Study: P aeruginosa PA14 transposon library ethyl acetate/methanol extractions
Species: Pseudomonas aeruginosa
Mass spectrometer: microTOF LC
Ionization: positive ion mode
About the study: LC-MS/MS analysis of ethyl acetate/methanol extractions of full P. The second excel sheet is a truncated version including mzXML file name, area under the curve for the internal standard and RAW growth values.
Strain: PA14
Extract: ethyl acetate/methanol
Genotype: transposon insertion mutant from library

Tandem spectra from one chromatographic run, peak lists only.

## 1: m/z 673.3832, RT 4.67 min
Large (above 15% of base peak): 211.1292 315.1000 381.2612 503.2374 527.3167 528.3208 673.3858
Small (below 15%): 87.0423 169.0405 334.1225 345.0966 357.1958 367.3135 382.2549 391.1556 409.1843 435.4445 478.0578

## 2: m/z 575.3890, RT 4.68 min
Large (above 15% of base peak): 288.1947 289.1998 314.2149
Small (below 15%): 161.8945 162.0616 163.0645 171.0553 212.0535 232.9460 286.1795 290.1872 295.1597 298.2229 310.7686 313.2004 315.2172 345.1677 347.1838

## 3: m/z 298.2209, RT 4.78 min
Large (above 15% of base peak): 159.0688 172.0773 298.2184
Small (below 15%): 158.0600 160.0722 173.0827 184.0769 185.0819 186.0925 198.0888 200.1111 296.2035

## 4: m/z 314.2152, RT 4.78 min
Large (above 15% of base peak): 159.0688 172.0767 184.0738 314.2122
Small (below 15%): 158.0609 160.0750 162.0549 171.0708 173.0820 174.0552 175.0646 176.0690 183.0690 185.0826 188.0735 198.0925 216.1016 296.2027

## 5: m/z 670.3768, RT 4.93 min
Large (above 15% of base peak): 147.0657 153.1317 171.1381 203.0249 315.1044 333.1221 381.2649 503.2442 527.3234
Small (below 15%): 164.0837 169.0484 187.0285 189.1503 235.0425 279.9319 382.2654 391.1229 555.2862

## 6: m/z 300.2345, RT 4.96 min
Large (above 15% of base peak): 159.0696 172.0777 184.0765 298.2187 300.2334
Small (below 15%): 160.0735 168.0825 173.0826 185.0831 186.0860

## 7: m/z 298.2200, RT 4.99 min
Large (above 15% of base peak): 159.0696 172.0757 184.0771 185.0846 298.2189
Small (below 15%): 130.0593 158.0569 160.0787 168.0820 170.0562 173.0823 186.0904 198.0885 210.0929 296.2006

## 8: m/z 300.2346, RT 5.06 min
Large (above 15% of base peak): 159.0676 184.0761 298.2178 300.2343
Small (below 15%): 160.0752 168.0801 171.0717 172.0764 173.0824 174.0809 185.0837 186.0899 198.0895

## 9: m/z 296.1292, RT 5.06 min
Large (above 15% of base peak): 159.0674 172.0696 184.0761 185.0840
Small (below 15%): 116.0508 168.0571 170.0561 173.0868 183.0631 186.0962 187.0866 198.0895 203.0725 210.0899 212.1031 264.2353 293.2131

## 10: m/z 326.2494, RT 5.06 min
Large (above 15% of base peak): 158.0568 159.0693 160.0739 172.0751 175.0631 184.0735 185.0853 198.0956 324.2323 326.2466
Small (below 15%): 147.0680 173.0834 196.0724 197.0773 199.0898 245.1251 284.2347 310.2033

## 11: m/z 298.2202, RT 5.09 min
Large (above 15% of base peak): 159.0697 184.0762 185.0835 298.2180
Small (below 15%): 160.0697 168.0842 172.0782 173.0811 186.0913 198.0885 199.1007 214.1149

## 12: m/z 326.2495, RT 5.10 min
Large (above 15% of base peak): 159.0691 172.0786 324.2281 326.2473
Small (below 15%): 130.0590 157.0805 160.0724 173.0811 175.0628 176.0679 183.0666 184.0771 185.0838 186.0906 198.0911 199.1018 202.0834 209.0746
